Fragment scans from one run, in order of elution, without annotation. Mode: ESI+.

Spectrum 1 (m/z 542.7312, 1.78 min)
     Mass    I(rel)
  290.847        24
  206.886       100
  122.925        66

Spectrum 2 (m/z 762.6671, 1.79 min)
     Mass    I(rel)
  746.329         4
  442.797         6
  426.824         4
  358.835        12
  290.847        78
  274.874        95
  258.900         5
  206.886       100
  190.912        20
  122.925        63

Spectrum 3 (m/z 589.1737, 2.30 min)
     Mass    I(rel)
  505.278         7
  492.997         8
  306.081       100
  270.958        10
  207.936         7
  174.039        44
  100.938         7
   82.931         6

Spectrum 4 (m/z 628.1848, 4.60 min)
     Mass    I(rel)
  447.477         3
  320.110         6
  320.074        59
  319.071        78
  318.069       100
  317.066        49
  165.010         3
  130.059         3
  129.055         8

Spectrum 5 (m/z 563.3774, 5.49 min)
     Mass    I(rel)
  453.405         4
  420.687         7
  329.194        19
  283.151        18
  270.888         4
  253.141        63
  223.130        41
  222.758         4
  207.099       100
  193.120         7
  177.089        88
  170.900         4
  131.105         4
  108.068         4
   96.119         4

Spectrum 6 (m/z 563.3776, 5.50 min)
     Mass    I(rel)
  475.214         5
  420.740         5
  329.193        13
  301.161         5
  299.182         7
  283.152        25
  270.959         5
  253.141        70
  230.024         5
  223.130        50
  207.099       100
  203.781         4
  193.120         8
  177.088        84
  131.106         5
  125.877         4
  107.913         4
   55.927         4

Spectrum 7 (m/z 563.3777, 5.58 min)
     Mass    I(rel)
  504.607         4
  456.785         4
  420.778         7
  369.227         6
  329.193        13
  299.183         5
  297.268         5
  283.150        25
  270.965         5
  253.141        76
  242.147         4
  223.131        55
  207.099       100
  193.121        20
  177.088        97
  170.191         4
  131.068         4

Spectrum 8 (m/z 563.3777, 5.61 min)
     Mass    I(rel)
  420.789         5
  369.228         4
  329.193        17
  299.182         7
  283.152        21
  270.968         4
  269.171         4
  253.141        77
  223.131        53
  221.239         4
  207.099       100
  193.120        14
  177.089        98
  123.119         4
   82.927         3

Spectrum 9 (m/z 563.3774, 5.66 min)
     Mass    I(rel)
  420.760         4
  369.227         4
  329.192        18
  283.151        22
  253.141        78
  231.764         3
  223.130        51
  207.099       100
  195.831         4
  193.120        10
  177.089        92
  131.107         6
   82.931         5
   59.050         4

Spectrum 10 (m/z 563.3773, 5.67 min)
     Mass    I(rel)
  473.130         3
  369.223         8
  329.192        16
  299.183         6
  283.152        24
  282.917         3
  267.799         3
  253.141        71
  223.130        55
  207.099       100
  195.782         3
  193.120        11
  192.842         3
  177.089        93
  131.107         4

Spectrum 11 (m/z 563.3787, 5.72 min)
     Mass    I(rel)
  550.963         3
  497.776         3
  369.224         7
  329.194        12
  299.185         5
  283.152        29
  253.141        73
  223.130        56
  207.099       100
  193.120        16
  177.088        99
   82.938         3
   59.050         5

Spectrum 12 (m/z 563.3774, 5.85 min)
     Mass    I(rel)
  378.200         4
  369.221         4
  329.194        15
  299.181         8
  283.152        24
  270.927         6
  253.141        73
  223.130        55
  207.099        94
  193.120        15
  193.105         4
  177.089       100
  131.107         5
   95.905         4
   68.042         3

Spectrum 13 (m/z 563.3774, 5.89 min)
     Mass    I(rel)
  516.166         3
  475.010         3
  420.743         4
  369.228         5
  333.651         5
  329.194        13
  327.236         3
  299.181         6
  283.152        19
  270.962         4
  253.141        68
  223.131        50
  207.099       100
  193.120        12
  177.088        87
   82.931         3

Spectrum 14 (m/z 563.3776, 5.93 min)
     Mass    I(rel)
  550.345         4
  420.763         4
  369.226         6
  329.193        13
  299.184         5
  283.151        19
  270.899         5
  253.141        73
  245.047         4
  223.130        47
  207.099       100
  198.943         4
  193.120         7
  177.089        93
  132.059         3
  105.885         4
   82.936         5

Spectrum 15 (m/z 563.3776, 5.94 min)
     Mass    I(rel)
  420.713         5
  389.878         4
  369.222         4
  329.193        16
  323.211         4
  283.151        25
  253.141        77
  223.130        52
  207.099        93
  193.120        16
  191.037         4
  177.089       100
   82.941         5

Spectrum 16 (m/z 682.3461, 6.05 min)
     Mass    I(rel)
  682.342        16
  550.303       100
  420.828         3
   82.932         4
   56.024         4

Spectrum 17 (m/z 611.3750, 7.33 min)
     Mass    I(rel)
  611.375       100
  580.400         2
  579.344         5
  541.097         2
  493.276        32
  465.280         5
  455.797         2
  433.253        18
  378.317         2
  347.181        22
  305.222         2
  211.181         2
  119.879         2
  102.917         2

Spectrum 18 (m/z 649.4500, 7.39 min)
     Mass    I(rel)
  369.225         5
  299.183        10
  283.152         6
  269.172         7
  253.141        63
  223.130       100
  207.099        54
  193.120        41
  177.089        93
  131.107         5
   59.050         4

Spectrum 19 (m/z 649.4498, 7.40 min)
     Mass    I(rel)
  369.225         4
  299.184         9
  283.151         4
  269.172         9
  253.141        59
  223.130       100
  207.099        49
  193.120        29
  177.089        83
  131.107         4
   59.050         3

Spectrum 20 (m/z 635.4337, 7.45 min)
     Mass    I(rel)
  455.300         3
  325.199         4
  297.167         4
  285.167         6
  269.172         4
  255.157         6
  253.141        40
  251.127         4
  239.126        21
  223.131        92
  209.114         9
  207.099        46
  193.120        32
  179.104        29
  177.089       100
  163.073        22
  131.107         7
   59.050         5

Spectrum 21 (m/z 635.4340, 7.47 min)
     Mass    I(rel)
  369.224         4
  339.212         4
  325.198         3
  285.167         4
  269.135         3
  255.157         6
  253.141        43
  251.125         4
  239.125        20
  223.130        92
  209.115         9
  207.099        41
  193.120        32
  179.104        32
  177.089       100
  163.073        23
  131.107         5
   59.050         4

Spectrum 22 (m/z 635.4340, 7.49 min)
     Mass    I(rel)
  369.224         4
  339.215         4
  325.197         4
  285.168         5
  269.171         3
  255.158         6
  253.141        39
  251.126         4
  239.125        20
  223.130        85
  209.115         9
  207.099        40
  193.120        33
  179.104        30
  177.089       100
  163.073        23
  131.107         7
   59.050         5

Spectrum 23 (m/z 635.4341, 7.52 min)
     Mass    I(rel)
  369.225         4
  339.214         3
  325.200         4
  285.169         3
  269.136         3
  255.157         6
  253.141        35
  251.125         4
  239.125        18
  223.130        84
  209.115         9
  207.099        42
  193.120        34
  179.104        29
  177.089       100
  163.073        22
  131.107         7
   59.050         4

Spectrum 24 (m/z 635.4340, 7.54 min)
     Mass    I(rel)
  369.225         6
  339.215         4
  325.199         5
  285.167         4
  269.171         4
  255.158         4
  253.141        35
  251.126         4
  239.125        17
  223.130        82
  209.115        11
  207.099        45
  193.120        35
  179.104        28
  177.089       100
  163.073        22
  131.107         7
   59.050         4

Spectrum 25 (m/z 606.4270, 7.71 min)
     Mass    I(rel)
  547.270        16
  459.217        11
  372.243        20
  371.240        14
  326.202        12
  325.198        11
  296.191        16
  295.188        17
  254.144        31
  253.141        54
  224.133        33
  223.130        70
  208.102        23
  207.099        60
  194.124        12
  193.120        24
  178.092        29
  177.088       100

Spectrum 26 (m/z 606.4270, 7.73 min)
     Mass    I(rel)
  547.273        13
  459.219         9
  372.244        14
  371.240        11
  326.201        13
  325.199        12
  296.191        18
  295.188        21
  254.144        27
  253.141        57
  224.133        31
  223.130        73
  208.102        25
  207.099        61
  194.124         9
  193.120        28
  178.092        32
  177.088       100

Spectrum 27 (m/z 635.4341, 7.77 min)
     Mass    I(rel)
  369.226         4
  325.199         6
  295.188         4
  293.172         3
  269.172         4
  255.157         6
  253.141        45
  251.125         4
  239.125        16
  223.130        76
  209.115        10
  207.099        46
  193.120        32
  179.104        28
  177.089       100
  163.073        22
  131.107         5
   59.050         4

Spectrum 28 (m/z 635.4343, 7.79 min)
     Mass    I(rel)
  369.225         3
  339.214         3
  325.198         6
  295.188         6
  285.167         5
  269.172         3
  255.157         5
  253.141        41
  239.126        24
  223.130        79
  209.115         8
  207.099        40
  193.120        32
  179.104        27
  177.089       100
  163.073        18
  131.107         4
   59.050         4

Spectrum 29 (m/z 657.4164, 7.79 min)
     Mass    I(rel)
  657.409        15
  595.380       100
  509.307        96

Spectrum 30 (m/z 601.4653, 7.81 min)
     Mass    I(rel)
  497.379         5
  455.334        28
  367.245         6
  337.235        30
  311.219         3
  295.188        27
  223.130         6
  207.099         8
  193.120        33
  177.089       100

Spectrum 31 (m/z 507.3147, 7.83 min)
     Mass    I(rel)
  329.194        14
  301.162         3
  283.152        45
  253.141        47
  223.130         6
  207.099       100
  177.089        59

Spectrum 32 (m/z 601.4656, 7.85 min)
     Mass    I(rel)
  560.299        14
  497.380         4
  455.335        32
  367.245         7
  337.235        32
  295.188        26
  223.130         7
  207.099         8
  193.120        32
  177.089       100

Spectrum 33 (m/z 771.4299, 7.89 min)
     Mass    I(rel)
  621.305        30
  591.293        32
  589.278        23
  561.283         9
  559.267        11
  557.250        22
  545.250       100
  515.279        21
  513.261        13
  501.261         7
  325.141        12
  323.126         7
  313.141         7
  205.122         7
  191.107        13
  184.073         9
  177.088        13
  173.097         6

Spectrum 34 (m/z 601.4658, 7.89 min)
     Mass    I(rel)
  560.299         6
  497.380         4
  455.335        31
  367.245         7
  337.235        33
  311.219         3
  295.188        26
  223.131         8
  207.099         8
  193.120        36
  177.089       100

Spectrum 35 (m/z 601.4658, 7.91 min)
     Mass    I(rel)
  497.380         3
  455.335        31
  367.246         7
  337.235        32
  311.218         4
  295.188        27
  223.130         8
  207.099         8
  193.120        33
  177.089       100

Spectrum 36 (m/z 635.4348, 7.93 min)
     Mass    I(rel)
  498.933         5
  369.226         8
  339.214         4
  297.167         4
  285.168         7
  269.173         7
  255.156        13
  253.141        53
  251.125         5
  239.125        23
  223.130        99
  209.115         9
  207.099        42
  193.120        34
  179.104        33
  177.089       100
  163.073        20
  131.107         4

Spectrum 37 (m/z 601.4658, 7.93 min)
     Mass    I(rel)
  497.381         4
  455.334        34
  367.245         7
  337.235        35
  311.220         4
  295.188        28
  223.130         8
  207.099         8
  193.120        34
  177.089       100

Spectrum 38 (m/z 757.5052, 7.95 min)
     Mass    I(rel)
  757.505       100
  639.406         9
  185.077        12
  184.074        77

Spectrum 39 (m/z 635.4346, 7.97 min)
     Mass    I(rel)
  369.223         4
  325.199         4
  293.172         3
  285.167         4
  269.171         4
  255.156         7
  253.141        46
  251.126         4
  239.125        17
  223.130        85
  209.115        10
  207.099        46
  193.120        31
  179.104        31
  177.089       100
  163.073        24
  131.107         7
   59.050         4

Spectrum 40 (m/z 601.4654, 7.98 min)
     Mass    I(rel)
  560.299         3
  497.382         4
  455.335        33
  367.246         7
  337.235        32
  311.219         3
  295.188        27
  223.130         8
  207.099         8
  193.120        33
  177.089       100

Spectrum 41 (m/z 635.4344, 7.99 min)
     Mass    I(rel)
  369.224         5
  325.198         5
  293.173         4
  285.167         4
  269.170         4
  255.156         6
  253.141        45
  251.125         4
  239.125        16
  223.130        89
  209.115        10
  207.099        49
  193.120        37
  179.104        31
  177.089       100
  163.073        23
  131.107         7
   59.050         5

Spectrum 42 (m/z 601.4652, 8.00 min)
     Mass    I(rel)
  560.298         4
  497.382         4
  455.335        34
  367.246         7
  337.235        32
  295.188        28
  223.131         8
  207.099         8
  193.120        35
  177.089       100

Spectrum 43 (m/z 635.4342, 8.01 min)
     Mass    I(rel)
  369.226         4
  325.198         4
  297.168         3
  285.167         5
  269.172         4
  255.157         4
  253.141        35
  251.126         4
  239.125        17
  223.130        82
  209.115        10
  207.099        46
  193.120        36
  179.104        28
  177.089       100
  163.073        23
  131.107         6
   59.050         5

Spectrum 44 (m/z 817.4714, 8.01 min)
     Mass    I(rel)
  645.339         8
  637.596        17
  637.332         5
  635.319         9
  591.293        12
  561.282         7
  559.267        16
  397.202        11
  329.193        22
  283.151        43
  253.141        38
  235.133        15
  223.131         8
  207.099       100
  205.123         6
  191.107        70
  177.089        64
  173.096        11

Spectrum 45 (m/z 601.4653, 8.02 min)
     Mass    I(rel)
  560.299        14
  497.381         5
  455.334        33
  367.245         6
  337.235        34
  311.219         4
  295.188        27
  223.130         8
  207.099         8
  193.120        36
  177.089       100

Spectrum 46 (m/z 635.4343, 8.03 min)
     Mass    I(rel)
  369.226         5
  339.213         3
  325.198         3
  285.167         4
  255.157         4
  253.141        32
  251.125         5
  239.125        18
  223.130        80
  209.115        10
  207.099        41
  193.120        32
  179.104        28
  177.089       100
  163.073        21
  131.107         6
   59.050         3

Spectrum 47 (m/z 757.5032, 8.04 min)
     Mass    I(rel)
  757.504        97
  639.407         6
  185.077        13
  184.074       100

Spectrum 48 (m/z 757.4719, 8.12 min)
     Mass    I(rel)
  757.469        58
  185.077        14
  184.074       100

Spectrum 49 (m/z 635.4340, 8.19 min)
     Mass    I(rel)
  369.225         4
  325.199         5
  293.171         3
  285.167         5
  269.137         3
  255.156         8
  253.141        33
  251.125         4
  239.125        23
  223.130        75
  209.115        11
  207.099        38
  193.120        33
  179.104        34
  177.089       100
  163.073        22
  131.107         6
   59.050         5

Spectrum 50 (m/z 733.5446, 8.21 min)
     Mass    I(rel)
  311.220        13
  295.188        26
  265.177        13
  239.162         8
  223.130        47
  209.151         6
  207.099        10
  193.120        95
  177.089       100
  131.107         4

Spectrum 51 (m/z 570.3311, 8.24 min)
     Mass    I(rel)
  570.331       100
  542.337         1
  510.309        14
  509.307         1
  478.372         2
  424.236        33
  423.233        12
  340.267         2
  339.264         2
  338.261         1
  146.105         1
  145.102         2
  133.102         1
  119.086         2

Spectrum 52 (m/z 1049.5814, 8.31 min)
     Mass    I(rel)
 1049.572        22
  547.362         8
  526.218        51
  525.210        25
  467.205        63
  466.197        16
  465.189        14
  429.190         9
  421.199         5
  411.178       100
  397.162         7
  329.136         8
  318.145         7
  317.136        28
  313.141        26
  312.134         5
  303.121        11
  237.074        41

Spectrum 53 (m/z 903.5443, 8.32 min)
     Mass    I(rel)
  721.393        14
  691.383         8
  689.368        15
  677.367        17
  659.358         7
  647.360         8
  645.341        26
  635.318         7
  605.311         9
  329.193        39
  283.152        30
  253.141        81
  223.130        30
  207.099        98
  205.122        15
  193.120        10
  191.107       100
  177.089        99

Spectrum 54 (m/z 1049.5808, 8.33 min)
     Mass    I(rel)
 1049.576        20
  547.361         9
  526.218        57
  525.210        27
  467.205        57
  466.196        15
  465.188        13
  429.189         9
  421.199         5
  411.178       100
  397.163         5
  351.156         6
  329.135         7
  318.144         8
  317.136        25
  313.141        25
  303.121        10
  237.073        43

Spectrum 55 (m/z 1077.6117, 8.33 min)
     Mass    I(rel)
 1077.611        45
 1017.592         8
  575.392        15
  526.218        47
  525.210        17
  467.205        54
  466.197        16
  465.188        16
  429.188         6
  421.199        11
  411.178       100
  329.136         9
  318.144         9
  317.136        25
  313.142        33
  303.121         8
  237.073        71
  140.068        14

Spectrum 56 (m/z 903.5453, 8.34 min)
     Mass    I(rel)
  721.395        13
  689.362        12
  677.363        15
  645.341        23
  591.292        16
  561.282        15
  559.266        15
  329.194        12
  283.151        32
  253.141        91
  235.133        14
  223.131        48
  207.099        97
  205.122        16
  193.120        16
  191.107        97
  177.089       100
  173.096        13

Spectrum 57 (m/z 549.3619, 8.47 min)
     Mass    I(rel)
  522.513         3
  455.297         3
  369.226         5
  315.178        20
  283.152        10
  269.137        17
  257.950         3
  253.141        96
  239.125        26
  223.130        53
  209.115        12
  207.099        98
  193.120        12
  179.104         5
  177.089       100
  163.073        28
  131.107         4
   59.050         3

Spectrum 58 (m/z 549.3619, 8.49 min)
     Mass    I(rel)
  369.225         6
  325.196         3
  315.178        15
  283.152        11
  269.136        13
  253.141        81
  251.126         6
  239.126        25
  223.131        47
  209.115         7
  207.099       100
  193.120        10
  179.104         9
  177.089        92
  163.073        31
  131.107         5

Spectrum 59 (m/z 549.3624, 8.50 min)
     Mass    I(rel)
  369.228         7
  315.178        14
  301.223         3
  283.152        13
  269.136        16
  255.156         6
  253.141        89
  251.124         5
  239.125        21
  223.130        42
  209.115        11
  207.099       100
  193.120        11
  179.104         7
  177.089        93
  163.073        34
  131.106         5
  128.964         3

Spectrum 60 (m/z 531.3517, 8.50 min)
     Mass    I(rel)
  253.141        35
  223.130        49
  207.099        39
  193.120        23
  177.088       100
  131.107         4
   59.050         5

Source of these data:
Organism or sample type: Lolium multiflorum
Instrument: Orbitrap Fusion
Material: leaf
Setting: botanical garden, adult live plants
Project: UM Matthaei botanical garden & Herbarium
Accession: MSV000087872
